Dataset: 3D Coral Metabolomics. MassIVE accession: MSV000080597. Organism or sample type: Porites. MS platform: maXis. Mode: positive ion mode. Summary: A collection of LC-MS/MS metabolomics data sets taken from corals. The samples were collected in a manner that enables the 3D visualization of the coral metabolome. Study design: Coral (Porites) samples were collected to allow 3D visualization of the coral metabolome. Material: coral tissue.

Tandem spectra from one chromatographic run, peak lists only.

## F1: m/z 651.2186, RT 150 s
>30% at m/z 337.104; 338.113.
10-30% at m/z 281.117; 307.112; 311.111; 327.159; 339.183; 341.152; 458.991; 471.014; 475.047; 479.029; 536.294.
<10% at m/z 107.967; 204.920; 416.913; 489.844; 511.688.

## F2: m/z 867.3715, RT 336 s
>30% at m/z 453.169.
10-30% at m/z 437.191; 454.172; 455.169.
<10% at m/z 111.043; 175.056; 267.115; 288.002; 355.753; 358.216; 359.180; 370.303; 407.791; 428.371; 452.494; 456.163; 465.084; 470.941.

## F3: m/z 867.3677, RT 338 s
>30% at m/z 453.168.
10-30% at m/z 207.074; 215.064; 233.023; 246.135; 355.160; 374.207; 377.193; 397.199; 409.245; 414.344; 449.257; 457.217; 465.236; 487.002; 496.275; 516.158; 747.386.

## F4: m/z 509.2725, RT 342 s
>30% at m/z 509.269.
10-30% at m/z 107.091; 125.038; 140.068; 185.011; 209.046; 243.099; 294.153; 354.097; 379.250; 420.274; 476.374.
<10% at m/z 153.023; 157.100; 164.072; 434.950; 451.218; 507.430.

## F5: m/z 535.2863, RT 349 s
>30% at m/z 535.285.
10-30% at m/z 118.031; 190.171.
<10% at m/z 125.094; 142.120; 173.063; 218.979; 221.079; 273.110; 317.935; 337.103; 357.186; 373.208; 377.209; 388.660; 391.208; 405.013; 455.747.

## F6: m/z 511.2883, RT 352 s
>30% at m/z 511.287.
<10% at m/z 95.088; 107.090; 121.030; 135.120; 161.132; 163.073; 171.117; 173.133; 175.150; 177.163; 242.131; 278.222; 293.101; 337.099; 391.203; 428.182; 509.262.

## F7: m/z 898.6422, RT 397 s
>30% at m/z 504.345; 505.349.
10-30% at m/z 104.106; 354.221; 445.271; 548.367.
<10% at m/z 96.927; 215.123; 240.069; 290.978; 359.221; 419.242; 480.352; 483.359; 515.296; 517.326; 619.160; 786.144.

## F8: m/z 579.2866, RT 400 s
>30% at m/z 301.140; 353.267.
10-30% at m/z 230.993; 249.007; 302.144; 313.267; 354.272; 373.238; 579.279.
<10% at m/z 150.026; 159.810; 171.123; 174.940; 212.978; 259.250; 273.051; 284.129; 395.270.

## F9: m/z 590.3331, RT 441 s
>30% at m/z 104.109; 473.298; 532.370.
10-30% at m/z 109.064; 181.088; 220.237; 257.104; 267.133; 281.144; 296.079; 306.308; 334.284; 381.281; 429.263; 474.299; 475.320; 476.318; 534.376.

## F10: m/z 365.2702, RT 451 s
>30% at m/z 263.203.
10-30% at m/z 91.054; 98.967; 109.065; 120.953; 121.104; 137.096; 150.067; 151.077; 234.074; 265.207.
<10% at m/z 124.038; 179.132; 241.037; 245.184; 247.312; 331.260; 363.283.

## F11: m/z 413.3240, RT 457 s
>30% at m/z 413.323.
10-30% at m/z 90.980; 119.083; 131.086; 135.116.
<10% at m/z 96.017; 115.041; 132.092; 134.053; 143.091; 151.118; 158.083; 171.086; 206.162; 223.961; 227.137; 250.196; 275.180.

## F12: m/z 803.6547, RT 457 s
>30% at m/z 413.323; 414.328.
10-30% at m/z 415.330.
<10% at m/z 99.008; 212.089; 233.089; 253.261; 324.189; 341.155; 374.961; 393.160; 417.290; 447.131; 479.280; 479.320; 495.345; 611.251; 801.471.
